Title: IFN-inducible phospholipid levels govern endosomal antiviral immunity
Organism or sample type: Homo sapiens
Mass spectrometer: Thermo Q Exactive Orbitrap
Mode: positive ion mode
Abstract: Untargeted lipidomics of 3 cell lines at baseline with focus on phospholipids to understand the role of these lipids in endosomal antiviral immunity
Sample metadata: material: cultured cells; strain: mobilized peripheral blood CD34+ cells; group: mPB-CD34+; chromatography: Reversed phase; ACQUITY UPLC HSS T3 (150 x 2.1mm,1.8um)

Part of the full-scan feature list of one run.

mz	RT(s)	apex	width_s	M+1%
422.3840	459	2.5e4	4	-
235.2282	459	2.2e4	21	-
463.4105	459	1.9e4	5	-
578.9033	459	1.6e4	183	-
249.2430	459	1.5e4	11	-
427.3395	459	1.1e4	4	-
405.3569	459	1.0e4	4	-
263.2371	459	8.2e3	9	-
195.0878	459	7.9e3	20	-
232.1447	459	6.5e3	14	-
156.0788	459	8.1e3	45	-
411.3215	459	7.7e3	14	-
549.4157	461	3.6e4	5	68
141.0915	461	1.0e4	17	-
265.2528	461	6.8e3	12	-
1080.7973	461	1.6e4	6	-
273.1671	461	8.8e3	14	-
180.0453	461	6.5e3	6	-
221.2332	462	7.7e3	14	-
612.9838	462	7.3e3	12	-
184.1827	462	6.8e3	11	-
568.4785	463	2.8e4	5	-
421.3059	463	8.6e3	5	-
363.2530	464	4.8e4	13	26
527.4033	464	3.1e4	4	66
1036.7722	464	2.0e4	4	-
249.2652	464	1.6e4	66	-
385.2349	464	1.1e4	13	-
164.9207	464	9.1e3	16	-
182.0319	465	7.3e3	13	-
167.0341	465	6.1e3	9	-
256.2271	466	1.3e4	7	-
148.1121	466	1.2e4	453	-
253.2639	466	1.2e4	29	-
295.2268	466	8.6e3	27	-
183.1937	466	7.3e3	7	-
136.0872	466	6.4e3	14	-
505.3896	466	2.9e4	4	52
992.7453	466	2.4e4	4	-
718.5365	466	9.1e3	13	-
